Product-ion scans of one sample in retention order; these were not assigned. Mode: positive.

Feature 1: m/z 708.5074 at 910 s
strong (>30%): 495.263 551.331 552.332 607.390 608.396 663.452
medium (5-30%): 439.205 496.269 553.343 575.500 593.440 598.494 664.458 665.453

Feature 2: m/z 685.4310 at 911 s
strong (>30%): 685.435
weak (<5%): 313.276 403.282 404.288 574.488 575.503

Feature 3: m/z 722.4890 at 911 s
strong (>30%): 551.328 607.391 685.435
medium (5-30%): 439.207 495.264 496.272 552.334 595.467 608.394 663.457 686.438
weak (<5%): 277.176 609.439 664.474

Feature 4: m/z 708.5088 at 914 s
strong (>30%): 495.266 551.328 552.333 607.390 663.452
medium (5-30%): 383.137 439.202 440.205 496.272 497.274 553.337 608.395 664.456
weak (<5%): 665.467

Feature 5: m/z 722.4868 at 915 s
strong (>30%): 495.266 551.328 607.390 685.435
medium (5-30%): 439.201 496.270 552.332 608.396 663.455 664.454
weak (<5%): 440.206 553.337 609.395 686.438

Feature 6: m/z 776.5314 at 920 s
strong (>30%): 495.292 653.472 776.536
medium (5-30%): 107.086 111.093 496.273 497.295 521.311 551.322 552.328 607.403 608.386 663.455 773.487

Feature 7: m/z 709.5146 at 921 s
strong (>30%): 495.265 496.269 551.327 552.330 607.390 663.454
medium (5-30%): 439.203 440.206 497.272 553.331 608.394 609.399 664.458
weak (<5%): 647.424

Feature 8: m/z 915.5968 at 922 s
strong (>30%): 915.600
medium (5-30%): 251.134 551.331 659.366 685.437 686.440
weak (<5%): 145.053 775.548

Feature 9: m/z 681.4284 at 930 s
strong (>30%): 495.264 496.270 551.329 607.388 663.448
medium (5-30%): 439.203 481.214 513.239 537.279 552.332 569.303 608.395 625.368 664.461

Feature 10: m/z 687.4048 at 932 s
strong (>30%): 685.434
weak (<5%): 685.555

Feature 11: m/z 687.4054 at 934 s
strong (>30%): 685.435
medium (5-30%): 685.552

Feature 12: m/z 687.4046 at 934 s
strong (>30%): 685.435
medium (5-30%): 685.552

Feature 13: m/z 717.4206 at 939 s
strong (>30%): 669.403 670.408 702.400 703.405
medium (5-30%): 402.288 416.309 481.255 497.275 498.283 671.410 687.419 688.423 704.402 717.416

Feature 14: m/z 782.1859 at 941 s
strong (>30%): 782.188
medium (5-30%): 184.071 227.041 285.012 299.061 300.063 301.057 355.072 356.068 357.067 358.066 359.029 361.026 431.087

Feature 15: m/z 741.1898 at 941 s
strong (>30%): 281.049 299.061 359.029 415.039 647.417
medium (5-30%): 167.054 225.043 239.094 300.062 341.018 344.974 355.076 535.294 639.376

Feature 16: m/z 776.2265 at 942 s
strong (>30%): 223.063 299.061 355.070 356.070 359.028
medium (5-30%): 225.044 281.051 285.010 300.061 341.019 357.066 360.028 371.102 429.087

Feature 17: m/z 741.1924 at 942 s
strong (>30%): 167.054 239.096 281.050 299.062 300.062 359.030
medium (5-30%): 149.044 225.044 285.012 301.054 344.980 415.032 639.384 685.548

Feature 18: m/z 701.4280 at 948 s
strong (>30%): 701.433
medium (5-30%): 119.085 671.384 699.538
weak (<5%): 109.105 193.079 193.095 209.080 245.037 295.050 381.174 672.382

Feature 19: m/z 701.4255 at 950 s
strong (>30%): 701.430
weak (<5%): 153.054 178.132 181.081 223.095 263.243 551.327 555.404 574.495 645.361 671.401 698.369 699.534

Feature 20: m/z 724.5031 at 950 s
strong (>30%): 685.434 686.440
medium (5-30%): 495.268 549.311 551.330 605.375 607.390 661.437
weak (<5%): 439.203 552.333 606.382 608.398 663.452 687.439

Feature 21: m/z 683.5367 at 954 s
strong (>30%): 551.331 683.534
medium (5-30%): 439.200 440.207 494.245 495.264 496.273 511.267 512.265 550.309 552.327 567.325 568.324 607.390

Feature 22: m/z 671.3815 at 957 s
strong (>30%): 671.383
weak (<5%): 123.045 175.151 181.084 223.087 273.088 547.397 669.284 669.551

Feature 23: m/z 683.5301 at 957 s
strong (>30%): 683.537
medium (5-30%): 439.201 495.269 496.277 551.326 552.334 607.379 663.452
weak (<5%): 175.032 481.224 553.330 568.315 574.490 608.417

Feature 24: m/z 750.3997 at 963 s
strong (>30%): 709.379 710.384 711.382
medium (5-30%): 123.041 627.457 693.345 712.386
weak (<5%): 132.985 148.997 216.917 289.097 695.349 747.416

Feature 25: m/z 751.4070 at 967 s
strong (>30%): 709.380 710.384 711.383
medium (5-30%): 712.382
weak (<5%): 625.442 627.464 628.465 653.302 693.338 694.356 709.226 710.270 713.337 713.386

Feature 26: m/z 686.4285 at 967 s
strong (>30%): 686.438
medium (5-30%): 683.539 684.543
weak (<5%): 95.086 163.071 173.156 190.993 210.076 353.156 573.481 574.484 575.500 630.359

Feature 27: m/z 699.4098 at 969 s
strong (>30%): 699.415
weak (<5%): 121.064 157.121 177.089 251.123 307.115 697.612

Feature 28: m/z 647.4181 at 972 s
strong (>30%): 479.235 535.294 591.357 592.366 647.424
medium (5-30%): 107.088 189.164 347.158 423.170 441.292 480.239 536.306 537.275 593.359

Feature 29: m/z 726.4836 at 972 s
strong (>30%): 685.435 686.435
medium (5-30%): 591.356 647.424 648.424 687.443
weak (<5%): 479.228 496.268 552.351 567.332 592.362 605.372 649.432 685.312

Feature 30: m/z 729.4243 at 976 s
strong (>30%): 685.434 686.441 729.428
medium (5-30%): 591.361 647.419 648.422 683.419 687.441
weak (<5%): 123.040 535.310 684.438 686.349 687.348 727.475

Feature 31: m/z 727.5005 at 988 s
strong (>30%): 685.436 686.442
medium (5-30%): 687.444
weak (<5%): 134.979 156.963 195.097 265.139 351.148 473.201 592.355 647.426 648.420 669.411 687.375

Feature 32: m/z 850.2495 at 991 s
strong (>30%): 223.063 299.061 355.070 359.028
medium (5-30%): 225.045 239.094 281.049 285.010 356.070 357.067 360.028 371.099 429.087 430.086

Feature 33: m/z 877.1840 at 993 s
strong (>30%): 467.102 541.121 542.121 543.120
medium (5-30%): 211.024 359.053 360.054 433.075 434.079 468.106 469.100 544.123 615.147 616.142

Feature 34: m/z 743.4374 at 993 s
strong (>30%): 743.443
medium (5-30%): 123.040 237.109 249.108 629.470 631.438 675.361 703.405 741.449
weak (<5%): 97.103 179.067 195.097 649.434 702.414

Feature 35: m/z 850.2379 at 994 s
strong (>30%): 285.009 299.061 355.070 356.073 359.028
medium (5-30%): 223.063 225.044 281.048 286.010 297.083 357.065 360.026 371.104 429.087

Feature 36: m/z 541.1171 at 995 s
strong (>30%): 541.121
medium (5-30%): 256.265 284.296 299.061 301.058 311.291
weak (<5%): 123.044 245.089 253.138 264.281 283.254 284.046 342.165

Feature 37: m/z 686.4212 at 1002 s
strong (>30%): 115.963 153.048 181.085 193.100 354.186 683.433 684.630

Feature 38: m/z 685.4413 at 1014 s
strong (>30%): 685.434
weak (<5%): 179.065 253.147 345.231 385.265

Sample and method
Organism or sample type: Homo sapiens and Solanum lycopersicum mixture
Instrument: maXis
Preparation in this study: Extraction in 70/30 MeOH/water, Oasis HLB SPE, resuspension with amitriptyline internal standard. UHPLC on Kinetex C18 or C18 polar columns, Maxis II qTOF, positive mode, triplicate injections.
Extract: 70/30 methanol/water, SPE Oasis HLB
Material: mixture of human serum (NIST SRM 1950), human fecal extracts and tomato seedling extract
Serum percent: 0
Data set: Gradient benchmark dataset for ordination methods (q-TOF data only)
